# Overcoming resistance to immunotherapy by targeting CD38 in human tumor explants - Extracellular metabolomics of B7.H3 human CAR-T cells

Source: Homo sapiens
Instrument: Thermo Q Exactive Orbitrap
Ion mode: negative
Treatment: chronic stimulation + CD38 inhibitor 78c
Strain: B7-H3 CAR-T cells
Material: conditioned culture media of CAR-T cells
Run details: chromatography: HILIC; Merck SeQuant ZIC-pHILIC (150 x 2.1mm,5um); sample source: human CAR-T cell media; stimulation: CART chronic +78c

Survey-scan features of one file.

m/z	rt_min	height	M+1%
353.036	8.44	2.8e5	-
331.053	8.46	6.1e5	-
185.056	8.46	5.4e5	-
144.030	8.46	5.2e5	-
260.943	8.46	4.2e5	-
286.048	8.46	4.2e5	-
226.938	8.46	4.0e5	-
331.078	8.46	3.9e5	-
214.996	8.46	3.0e5	-
333.069	8.46	2.9e5	-
316.981	8.48	4.3e5	-
264.933	8.48	2.6e5	-
269.013	8.50	2.4e6	-
195.810	8.50	2.2e6	-
214.956	8.50	1.7e6	-
199.805	8.50	1.6e6	-
238.007	8.50	8.7e5	-
245.125	8.50	8.1e5	-
172.072	8.50	7.7e5	-
242.950	8.50	7.6e5	-
334.991	8.50	6.0e5	-
136.891	8.50	5.9e5	-
135.071	8.50	5.5e5	-
246.964	8.50	5.3e5	-
244.966	8.50	4.9e5	-
429.068	8.50	4.4e5	-
197.808	8.52	2.8e6	-
162.839	8.52	1.7e6	-
216.954	8.52	1.5e6	-
321.044	8.52	9.1e5	-
244.948	8.52	5.8e5	-
268.017	8.52	5.5e5	-
222.999	8.52	5.5e5	-
301.077	8.52	3.9e5	-
101.004	8.52	3.0e5	-
346.991	8.52	2.8e5	-
271.066	8.53	2.5e6	-
160.842	8.53	1.8e6	-
104.007	8.53	1.8e6	-
349.038	8.53	1.5e6	-
192.988	8.53	1.1e6	-
164.836	8.53	5.4e5	-
383.026	8.53	4.4e5	-
343.033	8.53	4.3e5	-
299.062	8.55	2.7e6	-
313.023	8.55	1.4e6	-
233.047	8.55	1.3e6	-
351.055	8.55	9.0e5	-
369.013	8.55	8.7e5	-
277.037	8.55	8.4e5	-
355.051	8.55	6.0e5	-
304.048	8.55	3.4e5	-
293.068	8.57	2.4e6	-
341.018	8.57	1.7e6	-
386.090	8.57	1.6e6	-
203.036	8.57	1.3e6	-
220.983	8.57	1.2e6	-
247.026	8.57	1.1e6	-
161.026	8.57	1.0e6	-
165.046	8.57	9.6e5	-
317.032	8.57	7.6e5	-
233.077	8.57	6.5e5	-
76.763	8.57	5.5e5	-
222.980	8.57	4.4e5	-
371.029	8.57	4.3e5	-
363.037	8.59	1.9e6	-
315.093	8.59	1.6e6	-
290.056	8.59	1.6e6	-
266.998	8.59	1.5e6	-
447.060	8.59	1.1e6	-
449.074	8.59	9.5e5	-
414.085	8.59	8.7e5	-
292.071	8.59	8.3e5	-
132.868	8.59	8.1e5	-
247.063	8.59	8.0e5	-
246.057	8.59	7.8e5	-
325.058	8.59	6.8e5	-
189.021	8.59	6.7e5	-
477.068	8.59	6.3e5	-
391.068	8.59	5.0e5	-
266.001	8.59	4.5e5	-
362.041	8.59	4.5e5	-
343.088	8.61	2.6e6	-
189.040	8.61	2.0e6	-
228.993	8.61	1.6e6	-
495.096	8.61	1.4e6	-
467.101	8.61	1.3e6	-
369.121	8.61	1.3e6	-
213.051	8.61	1.1e6	-
218.051	8.61	8.4e5	-
202.035	8.61	8.1e5	-
494.100	8.61	6.7e5	-
199.024	8.61	4.9e5	-
208.985	8.61	4.8e5	-
245.043	8.63	1.6e6	-
511.128	8.63	9.5e5	-
525.107	8.63	7.9e5	-
291.065	8.63	6.5e5	-
331.067	8.63	5.6e5	-
145.061	8.63	5.5e5	-
